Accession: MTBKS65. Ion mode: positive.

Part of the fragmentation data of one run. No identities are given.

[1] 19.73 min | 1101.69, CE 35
strong (>30%): 647.31 665.21
medium (5-30%): 339.16 485.27 486.32 607.38 891.44 892.48 1043.46 1083.59

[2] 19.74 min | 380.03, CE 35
strong (>30%): 311.90

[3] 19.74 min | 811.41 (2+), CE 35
strong (>30%): 680.14 736.66
medium (5-30%): 666.56 680.99 722.75 737.46 788.12 788.87 1164.54 1165.60

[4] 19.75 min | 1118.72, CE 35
strong (>30%): 856.55 1090.03 1092.34
medium (5-30%): 779.27

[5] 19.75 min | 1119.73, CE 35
strong (>30%): 413.06 1051.20
medium (5-30%): 545.54 1017.71 1061.41

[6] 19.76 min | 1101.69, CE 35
strong (>30%): 665.21
medium (5-30%): 339.28 485.34 486.27 504.37 607.32 647.33 891.38 1043.45 1083.56

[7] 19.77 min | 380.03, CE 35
strong (>30%): 311.95

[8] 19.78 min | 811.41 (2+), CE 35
strong (>30%): 680.54 736.71
medium (5-30%): 666.16 679.84 722.73 737.46 788.25 794.00 1164.57 1165.63

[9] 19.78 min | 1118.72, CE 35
strong (>30%): 547.66 650.19 821.16 956.45 1096.67

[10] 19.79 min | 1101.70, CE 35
strong (>30%): 647.30 665.29
medium (5-30%): 485.24 486.26 607.30 891.43 892.48 970.51 1043.57 1083.69

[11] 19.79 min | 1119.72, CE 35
strong (>30%): 801.40 1035.52 1055.39 1076.51 1077.93
medium (5-30%): 651.98 848.33 888.01 942.67 1081.66

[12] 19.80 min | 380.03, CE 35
strong (>30%): 311.94

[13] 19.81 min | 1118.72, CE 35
strong (>30%): 587.46 878.84 909.45 1078.32

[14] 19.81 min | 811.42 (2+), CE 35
strong (>30%): 680.25 736.73
medium (5-30%): 666.25 680.98 722.81 737.56 788.25 793.87 1164.57 1165.58

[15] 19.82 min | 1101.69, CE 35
strong (>30%): 665.24
medium (5-30%): 485.25 486.14 607.27 647.26 892.27 988.54 1043.42 1083.75
weak (<5%): 891.41

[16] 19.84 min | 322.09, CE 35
strong (>30%): 146.08
medium (5-30%): 276.12 286.06 304.09
weak (<5%): 258.14

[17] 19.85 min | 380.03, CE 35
strong (>30%): 311.90

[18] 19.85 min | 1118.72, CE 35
strong (>30%): 1007.82
medium (5-30%): 843.31 1000.52 1100.21

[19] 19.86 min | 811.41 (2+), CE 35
strong (>30%): 736.62
medium (5-30%): 666.14 679.79 680.53 723.15 737.53 788.14 1164.58 1165.54 1221.54

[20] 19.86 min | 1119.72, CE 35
strong (>30%): 617.18 666.31 896.25 931.89 956.50 1008.84

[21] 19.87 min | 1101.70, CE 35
strong (>30%): 665.31
medium (5-30%): 485.31 486.22 607.22 647.29 891.39 1043.33 1083.73
weak (<5%): 892.46 988.41

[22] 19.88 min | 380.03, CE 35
strong (>30%): 311.89

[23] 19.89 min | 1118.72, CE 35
strong (>30%): 985.78 1077.70 1107.39
medium (5-30%): 521.24 633.16

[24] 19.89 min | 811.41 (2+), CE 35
strong (>30%): 680.10 736.60
medium (5-30%): 666.08 680.99 722.72 737.48 788.18 789.03 1164.53 1165.54

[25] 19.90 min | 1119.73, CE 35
strong (>30%): 807.14 810.88
medium (5-30%): 718.48 939.44 1016.59 1055.48 1090.49 1091.72 1101.57

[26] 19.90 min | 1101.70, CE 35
strong (>30%): 665.24
medium (5-30%): 485.27 486.30 607.38 647.36 891.41 892.41 1043.45 1083.58
weak (<5%): 339.34

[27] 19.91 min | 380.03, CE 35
strong (>30%): 311.90

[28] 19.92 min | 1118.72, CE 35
strong (>30%): 609.42 828.37 908.65 924.15 939.37 1085.39

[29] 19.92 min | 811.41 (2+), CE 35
strong (>30%): 680.18 736.99
medium (5-30%): 666.26 681.01 722.76 736.32 788.24 788.93 793.59 1165.55

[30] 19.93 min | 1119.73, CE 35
strong (>30%): 1052.61 1066.29 1101.76
medium (5-30%): 417.20
